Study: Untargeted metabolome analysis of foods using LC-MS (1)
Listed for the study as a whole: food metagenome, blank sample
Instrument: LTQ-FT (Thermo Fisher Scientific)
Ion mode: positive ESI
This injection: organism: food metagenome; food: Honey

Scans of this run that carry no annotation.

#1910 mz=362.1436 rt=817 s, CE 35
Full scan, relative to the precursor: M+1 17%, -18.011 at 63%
182.217 73
198.208 72
228.857 84
273.265 131
279.241 82
280.154 70
288.279 187
302.183 170
316.218 208
327.192 184
344.128 999
345.277 588
346.216 206
354.075 111

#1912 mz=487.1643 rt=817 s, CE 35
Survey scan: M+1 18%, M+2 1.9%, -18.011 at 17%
289.075 165
306.177 142
307.292 177
324.328 499
325.058 599
366.404 171
396.350 503
397.240 189
407.913 129
426.448 266
427.339 187
457.354 121
468.339 999
469.399 768

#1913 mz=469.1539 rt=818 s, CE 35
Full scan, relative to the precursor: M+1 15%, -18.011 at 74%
288.262 111
289.022 234
307.234 206
325.012 376
379.207 289
402.944 106
415.124 93
433.085 175
434.175 105
436.089 163
450.244 241
451.152 999
459.937 277
460.545 142

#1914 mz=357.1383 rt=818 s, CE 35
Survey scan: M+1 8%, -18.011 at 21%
235.044 197
236.187 297
237.229 106
245.971 160
258.217 108
268.124 315
291.950 153
295.370 105
310.250 121
324.255 496
328.291 132
329.307 119
338.234 999
339.290 513

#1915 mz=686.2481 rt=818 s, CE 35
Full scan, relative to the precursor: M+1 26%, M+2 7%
271.115 81
288.063 59
288.795 175
324.963 999
342.381 47
343.289 77
344.097 165
504.847 69
506.072 200
523.359 88
523.984 834
650.456 56
667.395 175
668.277 220

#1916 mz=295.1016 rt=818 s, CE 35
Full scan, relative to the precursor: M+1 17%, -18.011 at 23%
145.052 101
162.837 352
169.081 116
192.009 100
205.036 113
216.072 92
222.891 209
234.999 401
240.893 232
248.982 151
253.065 181
258.851 530
267.195 386
277.202 999

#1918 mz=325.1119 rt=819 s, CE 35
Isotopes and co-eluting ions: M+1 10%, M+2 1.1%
126.884 81
135.015 55
144.966 97
162.873 185
216.860 51
229.075 54
240.843 63
246.954 41
253.156 53
258.265 50
258.980 171
270.986 273
288.854 999
307.002 231

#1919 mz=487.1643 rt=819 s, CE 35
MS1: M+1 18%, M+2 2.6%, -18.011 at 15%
271.172 63
289.112 190
306.203 226
307.020 79
324.238 163
325.048 999
396.293 249
397.234 88
426.221 53
427.188 57
432.959 57
451.118 189
468.449 166
469.348 289

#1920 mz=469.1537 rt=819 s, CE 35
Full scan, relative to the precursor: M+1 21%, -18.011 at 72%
274.000 85
290.088 73
306.906 299
325.072 136
349.325 81
379.045 130
385.337 50
403.244 53
415.242 93
433.111 61
447.906 62
450.514 211
451.240 999
460.342 165

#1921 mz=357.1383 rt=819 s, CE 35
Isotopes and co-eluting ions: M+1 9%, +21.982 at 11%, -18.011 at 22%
179.929 239
208.169 128
234.065 140
236.284 341
273.039 213
306.208 126
310.132 233
321.113 209
324.255 386
328.712 127
338.102 999
339.212 842
340.105 139
344.944 150

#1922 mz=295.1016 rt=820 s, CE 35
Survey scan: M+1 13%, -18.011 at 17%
145.054 130
162.900 253
179.065 79
205.014 91
213.200 87
216.991 226
222.116 66
234.948 102
237.018 100
239.135 76
258.771 723
267.286 283
276.309 355
277.171 999

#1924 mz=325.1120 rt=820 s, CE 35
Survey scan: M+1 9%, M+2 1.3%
126.988 73
135.040 56
144.967 107
162.907 182
216.960 44
229.041 53
240.923 64
246.994 41
253.055 68
258.800 189
270.961 277
288.279 112
288.941 999
306.997 183

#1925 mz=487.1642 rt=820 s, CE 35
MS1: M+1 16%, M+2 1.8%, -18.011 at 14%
271.198 87
289.295 74
306.181 128
307.178 109
324.789 999
396.337 230
397.380 55
433.130 59
450.720 111
451.351 138
460.515 68
468.373 280
469.281 256
478.210 159

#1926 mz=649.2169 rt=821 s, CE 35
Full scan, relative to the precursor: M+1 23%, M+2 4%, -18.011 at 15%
325.090 369
468.372 284
469.264 195
486.506 523
487.422 167
525.551 218
529.381 196
585.563 119
595.307 348
613.453 233
630.383 470
631.382 999
632.341 115
639.570 180

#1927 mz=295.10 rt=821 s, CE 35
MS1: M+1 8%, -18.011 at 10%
114.943 164
135.944 79
162.908 311
186.868 81
198.235 93
216.867 291
234.850 415
240.954 391
242.132 152
249.238 90
258.901 999
267.187 106
276.178 873
277.024 778

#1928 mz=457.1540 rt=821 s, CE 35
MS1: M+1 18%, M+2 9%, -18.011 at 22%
276.078 107
277.088 85
278.216 171
279.982 132
286.151 74
295.129 217
395.485 97
420.196 259
421.286 137
424.384 210
438.319 999
439.394 127
440.391 212
447.185 119

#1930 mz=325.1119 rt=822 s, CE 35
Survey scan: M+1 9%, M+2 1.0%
126.990 56
135.034 51
144.973 81
162.824 153
216.945 47
229.052 47
240.894 54
253.015 57
258.925 149
271.085 220
288.881 999
306.947 192

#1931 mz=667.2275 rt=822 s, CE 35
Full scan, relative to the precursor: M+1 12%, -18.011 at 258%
427.413 84
434.334 97
468.292 62
472.263 75
486.527 182
512.204 69
569.507 54
577.629 78
606.404 79
630.560 152
631.495 223
639.976 79
648.932 999
649.555 659

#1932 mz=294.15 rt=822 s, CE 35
204.134 51
266.056 43
276.189 999

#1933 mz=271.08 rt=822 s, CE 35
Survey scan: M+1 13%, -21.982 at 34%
96.933 108
108.943 151
126.900 367
181.085 117
192.978 280
205.001 103
207.049 183
211.023 211
223.095 147
225.056 125
235.142 365
241.180 262
243.077 155
253.003 999

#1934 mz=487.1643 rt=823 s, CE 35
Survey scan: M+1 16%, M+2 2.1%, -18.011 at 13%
182.076 515
183.060 278
288.792 182
291.294 101
308.376 90
327.201 321
399.207 190
406.307 154
453.186 366
461.333 90
470.360 841
471.241 999
479.829 140
480.845 115

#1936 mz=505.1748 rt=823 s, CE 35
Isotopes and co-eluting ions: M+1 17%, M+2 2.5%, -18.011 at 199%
277.050 78
294.149 92
323.871 41
324.907 316
396.457 42
416.399 79
486.455 999
487.324 866

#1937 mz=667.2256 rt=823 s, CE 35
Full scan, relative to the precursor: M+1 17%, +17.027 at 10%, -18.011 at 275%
241.063 96
307.380 74
308.331 57
325.316 74
395.395 87
486.911 111
493.565 76
504.079 185
505.492 91
533.106 132
582.402 61
631.030 69
648.339 181
649.315 999

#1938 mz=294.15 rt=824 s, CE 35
262.307 61
276.092 999
276.795 74

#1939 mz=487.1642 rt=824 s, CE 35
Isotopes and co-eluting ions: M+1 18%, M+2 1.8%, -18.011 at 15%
165.182 218
182.083 462
183.008 274
308.353 246
325.085 258
326.231 201
327.149 513
388.194 233
406.202 192
435.275 182
446.911 192
453.253 363
470.251 260
471.187 999

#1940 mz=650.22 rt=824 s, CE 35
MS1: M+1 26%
286.124 79
289.059 96
306.687 83
400.910 92
470.405 300
479.243 84
488.154 110
528.062 138
556.849 179
560.142 239
595.744 171
614.391 308
631.563 161
632.351 999

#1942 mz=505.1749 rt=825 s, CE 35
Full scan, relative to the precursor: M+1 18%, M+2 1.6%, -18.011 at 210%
275.963 83
324.277 61
325.142 259
342.212 104
374.928 74
442.137 63
443.163 80
461.505 76
462.981 100
468.420 127
469.182 99
478.411 97
486.305 999
487.257 742

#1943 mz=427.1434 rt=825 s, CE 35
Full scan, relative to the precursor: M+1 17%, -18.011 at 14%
198.795 98
228.936 309
246.978 352
265.069 999
289.075 91
307.210 141
319.031 170
325.062 344
337.368 112
366.692 86
391.154 289
408.423 355
409.331 695
415.107 92

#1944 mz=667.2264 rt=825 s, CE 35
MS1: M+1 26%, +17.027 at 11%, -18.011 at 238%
228.066 93
273.227 132
298.342 90
325.204 149
449.252 153
468.329 102
471.398 254
504.358 167
621.609 149
637.188 174
644.730 139
648.431 269
649.242 999
650.563 205

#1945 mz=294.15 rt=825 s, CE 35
248.006 56
276.232 999

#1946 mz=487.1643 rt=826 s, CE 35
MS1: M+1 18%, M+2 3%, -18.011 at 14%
163.994 93
182.022 183
183.095 225
236.272 104
260.148 106
308.029 132
309.009 96
324.953 178
325.856 140
327.036 609
406.385 191
453.183 358
470.312 229
471.232 999

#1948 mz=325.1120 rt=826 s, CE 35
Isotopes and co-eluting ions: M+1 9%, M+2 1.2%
126.990 82
145.106 67
162.981 94
163.889 87
241.860 66
254.075 89
259.204 92
259.951 148
269.198 112
272.048 273
280.219 104
290.089 999
298.159 71
308.139 714

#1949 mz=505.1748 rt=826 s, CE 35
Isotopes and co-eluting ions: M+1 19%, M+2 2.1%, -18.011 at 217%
276.093 231
324.169 48
325.008 76
343.373 42
360.001 46
378.362 43
390.175 59
416.236 61
431.481 42
461.785 53
469.317 310
477.143 94
486.278 999
487.227 638

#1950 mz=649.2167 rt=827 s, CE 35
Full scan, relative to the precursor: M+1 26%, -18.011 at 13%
270.978 174
289.193 206
324.985 999
468.748 144
469.478 119
485.815 152
486.780 758
568.282 104
586.503 119
597.703 231
613.388 148
622.419 95
630.506 480
631.304 613

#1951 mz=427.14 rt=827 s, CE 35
180.825 176
198.964 272
228.884 296
246.266 190
247.145 291
264.218 153
265.012 999
319.133 214
324.951 720
336.943 156
366.986 144
373.113 206
391.030 361
408.836 967

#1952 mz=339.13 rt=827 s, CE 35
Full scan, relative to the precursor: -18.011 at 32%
176.911 133
177.926 60
201.024 76
219.112 119
225.210 79
270.922 53
279.083 80
285.159 51
291.054 123
293.073 94
303.124 317
306.871 128
311.171 53
321.165 999

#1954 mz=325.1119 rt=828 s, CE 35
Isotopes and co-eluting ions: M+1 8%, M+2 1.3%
145.035 91
162.834 172
163.957 91
182.089 90
230.185 65
254.003 66
259.069 63
259.940 195
269.217 70
271.975 443
280.118 108
290.094 999
298.122 58
308.079 688

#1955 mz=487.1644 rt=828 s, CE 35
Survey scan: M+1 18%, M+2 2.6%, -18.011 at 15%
165.001 190
182.038 999
271.055 52
288.771 125
290.033 79
307.034 75
308.227 177
324.989 363
326.061 917
427.277 51
446.311 54
452.092 183
469.459 261
470.259 581

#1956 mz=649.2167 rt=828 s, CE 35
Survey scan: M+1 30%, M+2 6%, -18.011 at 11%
217.066 106
258.223 179
271.299 138
324.980 747
450.962 170
468.150 225
486.411 402
487.242 120
488.130 115
600.243 212
612.849 104
613.624 210
630.656 908
631.607 999

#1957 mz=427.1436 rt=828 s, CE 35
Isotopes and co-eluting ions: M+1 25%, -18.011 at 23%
198.872 174
211.010 53
229.018 201
247.178 126
264.869 999
288.909 158
306.989 42
325.014 462
336.844 100
355.082 44
373.057 117
391.070 226
408.336 173
409.086 289

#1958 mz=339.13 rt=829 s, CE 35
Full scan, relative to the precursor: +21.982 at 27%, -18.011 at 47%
177.052 242
195.092 90
218.998 62
239.181 61
243.191 189
249.147 82
257.736 64
273.002 60
293.114 159
297.136 66
303.051 69
306.978 183
321.175 999
331.015 85

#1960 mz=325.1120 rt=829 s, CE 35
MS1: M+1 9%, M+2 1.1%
126.918 45
144.909 71
146.071 44
163.933 124
254.017 151
260.045 152
269.277 69
272.139 235
280.307 60
289.307 248
290.032 999
298.159 48
308.047 577

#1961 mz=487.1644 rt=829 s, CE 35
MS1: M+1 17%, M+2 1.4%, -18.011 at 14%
164.996 137
182.029 756
290.283 70
308.111 76
325.037 437
326.056 999
356.200 65
404.197 59
427.063 134
452.168 361
460.462 61
469.728 314
470.354 444
471.498 111

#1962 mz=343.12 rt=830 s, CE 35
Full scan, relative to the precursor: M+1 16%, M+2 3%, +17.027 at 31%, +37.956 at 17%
163.003 75
199.081 86
228.834 92
252.099 51
253.054 77
255.070 70
259.055 79
269.207 91
283.181 124
288.873 120
297.239 66
307.227 187
325.156 999
326.394 116

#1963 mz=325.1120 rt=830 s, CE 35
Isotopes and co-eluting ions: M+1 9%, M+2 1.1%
144.944 95
146.842 58
162.854 61
165.017 103
218.895 57
255.189 85
260.317 62
261.084 125
271.154 50
272.915 267
289.037 116
290.230 82
290.893 999
309.252 285

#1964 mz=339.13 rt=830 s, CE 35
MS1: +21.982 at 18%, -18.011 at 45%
126.992 92
176.999 175
217.132 90
231.190 89
253.288 89
284.961 189
291.195 167
293.099 140
303.141 270
306.838 159
308.160 101
309.134 130
321.199 999
322.250 111

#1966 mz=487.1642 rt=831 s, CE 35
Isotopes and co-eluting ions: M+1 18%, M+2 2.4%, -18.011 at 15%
144.902 65
164.945 61
182.049 742
271.014 84
272.086 105
289.093 92
289.962 117
308.004 114
325.037 625
326.091 999
452.128 229
469.507 249
470.317 440
478.867 67

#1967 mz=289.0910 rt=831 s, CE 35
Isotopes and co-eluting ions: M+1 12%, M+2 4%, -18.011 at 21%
116.984 79
126.951 231
144.990 166
163.030 58
168.896 63
187.034 59
199.039 100
211.069 183
223.038 109
225.044 65
241.111 97
243.034 129
253.075 319
270.957 999

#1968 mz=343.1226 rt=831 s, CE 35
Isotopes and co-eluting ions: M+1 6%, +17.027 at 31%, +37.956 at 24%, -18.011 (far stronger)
175.136 149
180.084 104
181.173 118
199.061 262
271.130 152
283.275 103
288.347 169
289.155 137
297.029 134
297.842 148
307.151 133
315.321 97
325.173 999
326.045 398

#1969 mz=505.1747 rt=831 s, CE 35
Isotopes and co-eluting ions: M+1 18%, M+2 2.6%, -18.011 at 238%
182.091 125
326.114 131
470.176 70
488.217 999

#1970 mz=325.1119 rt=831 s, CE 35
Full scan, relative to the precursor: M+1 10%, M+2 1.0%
162.899 77
164.945 72
183.032 74
219.150 62
260.316 88
261.054 187
267.075 54
271.131 63
273.100 231
281.213 65
288.934 108
290.858 999
299.177 84
309.191 627

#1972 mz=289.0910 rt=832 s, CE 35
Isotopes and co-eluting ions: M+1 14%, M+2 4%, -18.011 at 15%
116.952 120
126.877 264
180.952 59
199.108 61
205.184 64
215.025 60
223.015 86
225.095 159
240.871 84
242.959 165
253.103 165
261.287 132
271.049 999
280.017 88

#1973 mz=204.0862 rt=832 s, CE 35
83.967 42
96.006 115
113.979 475
125.942 405
126.932 60
138.004 216
144.019 607
145.025 107
150.065 64
155.947 280
167.949 999
185.988 500

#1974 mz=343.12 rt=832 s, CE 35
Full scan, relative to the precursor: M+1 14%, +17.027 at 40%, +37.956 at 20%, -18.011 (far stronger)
127.049 86
198.820 156
235.202 78
253.934 78
254.854 89
271.073 176
281.271 75
283.203 151
289.300 259
290.193 96
306.949 346
315.241 125
325.291 999
326.115 289

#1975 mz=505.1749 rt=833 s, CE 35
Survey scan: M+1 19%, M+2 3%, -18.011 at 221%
182.087 118
326.129 122
470.265 52
488.213 999

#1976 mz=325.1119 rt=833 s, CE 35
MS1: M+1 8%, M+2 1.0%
128.882 51
162.865 55
164.869 85
236.819 52
248.859 75
253.042 54
255.099 147
260.185 120
261.044 202
272.998 265
288.886 248
290.153 108
291.052 999
309.041 595

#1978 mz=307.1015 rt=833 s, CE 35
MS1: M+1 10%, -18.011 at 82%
126.939 69
144.928 104
162.943 106
199.049 188
216.952 60
219.083 90
229.048 196
240.938 81
243.002 197
253.000 77
260.921 111
271.050 309
279.055 63
288.990 999

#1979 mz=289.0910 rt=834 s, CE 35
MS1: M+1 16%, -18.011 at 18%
127.028 247
144.980 131
169.075 86
180.939 100
198.979 174
210.962 157
223.124 131
229.194 80
235.115 98
241.156 135
243.116 174
253.053 353
261.111 114
271.149 999

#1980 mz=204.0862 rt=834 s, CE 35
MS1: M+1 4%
95.991 123
113.978 462
126.020 483
126.981 75
137.985 201
143.967 579
145.013 117
150.052 74
156.007 245
162.077 46
167.880 999
186.023 543

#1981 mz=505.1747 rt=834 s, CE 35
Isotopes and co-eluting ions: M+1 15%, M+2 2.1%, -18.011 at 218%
182.077 145
326.199 87
470.282 48
488.168 999
